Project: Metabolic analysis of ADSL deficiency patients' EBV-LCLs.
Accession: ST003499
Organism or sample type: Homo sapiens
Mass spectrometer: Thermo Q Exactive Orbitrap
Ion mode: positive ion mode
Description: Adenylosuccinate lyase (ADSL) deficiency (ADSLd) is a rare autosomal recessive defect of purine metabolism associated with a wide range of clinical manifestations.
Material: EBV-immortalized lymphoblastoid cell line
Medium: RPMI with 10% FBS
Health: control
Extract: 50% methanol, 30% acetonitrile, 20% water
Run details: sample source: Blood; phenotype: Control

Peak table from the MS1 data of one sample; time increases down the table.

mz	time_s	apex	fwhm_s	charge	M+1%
619.947	760	2.1e5	16	-	-
364.065	760	2.0e5	16	-	-
620.073	760	1.6e5	24	-	-
708.511	761	1.9e5	14	-	-
620.324	761	1.2e5	8	-	-
664.607	761	1.1e5	20	-	-
549.288	761	8.5e4	6	-	-
240.925	762	3.7e5	77	-	-
183.975	762	2.9e5	188	-	-
460.824	763	3.1e5	66	-	-
260.197	763	1.1e5	9	-	-
303.048	763	8.9e4	13	-	-
708.367	765	2.1e5	23	-	-
436.879	765	1.5e5	43	-	-
824.262	765	9.7e4	8	-	-
208.128	765	7.9e4	21	-	-
265.112	766	3.7e5	18	-	-
278.064	766	9.4e4	8	-	-
482.807	766	8.2e4	25	-	-
242.642	767	7.9e5	10	2	25
170.129	767	8.4e4	28	-	-
261.037	768	1.5e5	9	-	-
708.654	768	1.5e5	24	-	-
283.019	768	7.9e4	8	-	-
338.902	770	1.9e5	73	-	-
258.663	770	9.8e4	16	-	-
215.125	770	8.4e4	37	-	-
277.103	771	7.3e5	8	1	12
703.646	771	1.5e5	16	-	-
251.164	771	8.2e4	74	-	-
860.914	773	1.3e5	24	-	-
205.155	773	1.1e5	11	-	-
422.036	775	7.0e5	15	1	10
426.992	775	1.6e5	15	-	-
263.087	775	1.2e5	8	-	-
458.861	775	1.2e5	73	-	-
744.083	775	1.1e5	10	-	-
707.501	775	1.1e5	9	-	-
405.010	777	2.6e5	16	-	-
382.866	777	1.2e5	21	-	-
78.864	777	8.7e4	31	-	-
860.581	778	1.3e5	20	-	-
701.783	778	9.4e4	13	-	-
738.070	778	8.8e4	14	-	-
708.218	778	8.4e4	9	-	-
828.757	780	7.9e5	36	-	-
708.074	780	1.2e5	15	-	-
699.930	780	9.8e4	5	-	-
621.820	781	8.3e5	35	-	-
613.159	781	3.5e5	14	-	-
707.933	781	1.1e5	23	-	-
884.071	781	9.0e4	8	-	-
876.909	781	8.6e4	9	-	-
307.083	782	4.3e5	6	-	-
724.361	782	3.3e5	25	-	-
212.105	782	2.4e5	9	-	-
291.082	782	1.9e5	8	-	-
860.748	782	1.6e5	10	-	-
844.084	782	1.4e5	39	-	-
206.102	782	1.2e5	304	-	-
610.184	782	9.4e4	86	-	-
520.333	782	8.4e4	53	-	-
844.419	784	5.8e5	21	-	-
844.252	784	3.6e5	13	2	98
170.081	784	2.0e5	325	-	-
633.566	784	1.4e5	13	-	-
737.927	784	1.4e5	9	-	-
134.118	784	9.8e4	15	-	-
258.110	784	9.7e4	34	-	-
236.995	784	9.4e4	76	-	-
225.123	784	8.2e4	290	-	-
723.931	785	7.6e5	26	-	-
724.074	785	5.9e5	21	-	-
723.788	785	5.6e5	30	1	14
724.218	785	4.6e5	30	-	-
830.340	785	1.9e5	15	3	186
627.948	785	1.8e5	16	-	-
844.920	785	1.8e5	33	-	-
78.897	785	1.7e5	25	-	-
78.881	785	1.6e5	31	-	-
707.789	785	1.4e5	19	-	-
238.038	785	1.3e5	6	-	-
725.927	785	1.3e5	6	-	-
738.213	785	1.3e5	11	-	-
703.931	785	1.2e5	29	-	-
78.896	785	1.2e5	26	-	-
78.913	785	1.2e5	29	-	-
820.416	785	1.1e5	10	-	-
619.069	785	1.1e5	9	-	-
78.912	785	9.5e4	30	-	-
112.039	785	8.6e4	90	-	-
712.220	786	8.4e5	29	-	-
529.987	786	7.6e5	19	1	15
723.644	786	1.9e5	30	1	41
203.007	786	1.6e5	87	-	-
699.642	786	1.6e5	15	-	-
737.785	786	1.4e5	7	-	-
699.499	786	1.2e5	24	-	-
78.865	786	1.2e5	29	-	-
619.319	786	1.1e5	8	-	-
699.355	786	1.1e5	11	-	-
861.082	786	1.1e5	13	-	-
525.030	787	5.4e5	19	1	16
570.999	787	5.3e5	19	-	-
844.585	787	4.5e5	23	-	-
623.193	787	4.0e5	14	-	-
212.106	787	3.9e5	10	-	-
213.094	787	3.9e5	31	-	-
623.318	787	3.0e5	28	-	-
260.011	787	2.5e5	87	-	-
215.095	787	2.3e5	40	-	-
212.082	787	2.0e5	34	-	-
703.502	787	1.8e5	35	-	-
701.784	787	1.3e5	17	-	-
746.638	787	1.2e5	18	-	-
78.880	787	1.1e5	36	-	-
546.999	787	1.1e5	20	-	-
159.077	787	1.0e5	206	-	-
161.092	787	1.0e5	187	-	-
825.750	787	9.7e4	12	-	-
586.977	787	8.9e4	12	-	-
212.087	788	5.7e5	36	-	-
711.933	788	4.3e5	25	1	51
746.099	788	3.5e5	11	-	-
724.504	788	3.1e5	10	-	-
703.789	788	1.8e5	24	-	-
830.842	788	1.5e5	11	-	-
218.102	788	1.3e5	206	-	-
211.108	788	9.8e4	17	-	-
277.103	788	8.5e4	5	-	-
746.494	788	8.4e4	16	-	-
712.362	790	7.6e5	31	-	-
831.256	790	2.1e5	19	2	87
703.645	790	2.0e5	14	-	-
605.980	790	1.6e5	19	-	-
701.639	790	1.4e5	36	-	-
779.335	790	1.3e5	19	-	-
205.119	790	1.1e5	9	-	-
829.258	790	8.6e4	14	-	-
712.076	791	7.2e5	28	-	-
830.755	791	7.0e5	7	1	27
404.025	791	5.7e5	12	-	-
829.091	791	2.0e5	49	-	-
383.217	791	1.5e5	100	-	-
830.254	791	1.5e5	7	-	-
572.001	791	1.4e5	20	1	59
444.032	791	1.3e5	7	-	-
703.216	791	1.1e5	14	-	-
707.360	791	1.0e5	28	-	-
830.589	792	4.8e5	19	-	-
623.443	792	3.5e5	24	-	-
623.819	792	1.7e5	17	-	-
707.504	792	1.6e5	18	-	-
247.129	792	1.0e5	186	-	-
86.096	792	8.6e4	20	-	-
621.945	793	5.4e5	7	-	-
348.070	793	3.1e5	31	-	-
712.792	793	2.5e5	7	-	-
215.103	793	1.2e5	63	-	-
712.506	795	5.8e5	21	-	-
707.646	795	1.9e5	24	-	-
820.751	795	1.2e5	26	-	-
208.119	795	8.4e4	16	-	-
178.107	795	7.9e4	18	-	-
195.088	796	3.7e5	53	-	-
623.693	796	2.2e5	10	-	-
175.144	796	1.8e5	10	-	-
228.123	796	1.4e5	88	-	-
251.175	796	1.2e5	85	-	-
212.179	796	1.0e5	54	-	-
204.123	796	9.5e4	323	-	-
231.134	796	9.1e4	15	-	-
194.081	796	8.9e4	24	-	-
182.081	796	8.7e4	90	-	-
290.161	796	8.3e4	21	-	-
830.922	797	5.0e5	21	1	32
212.127	797	2.9e5	24	-	-
212.066	797	2.3e5	5	-	-
196.080	797	1.9e5	53	-	-
249.072	797	1.5e5	8	-	-
263.087	797	1.4e5	8	-	-
280.165	797	9.9e4	50	-	-
712.649	798	3.7e5	25	-	-
623.569	798	3.1e5	25	-	-
191.111	798	2.2e5	72	-	-
257.149	798	1.9e5	66	-	-
174.076	798	1.3e5	101	-	-
232.118	798	1.1e5	107	-	-
148.087	798	1.1e5	158	-	-
262.897	798	9.1e4	13	-	-
288.253	798	8.1e4	10	-	-
831.090	800	3.3e5	9	2	60
146.081	800	2.4e5	344	-	-
199.108	800	1.4e5	320	-	-
167.107	800	1.3e5	56	-	-
229.118	800	1.2e5	49	-	-
619.189	800	1.2e5	13	2	76
212.060	800	1.1e5	6	-	-
188.092	801	2.4e5	318	-	-
709.505	801	1.1e5	9	-	-
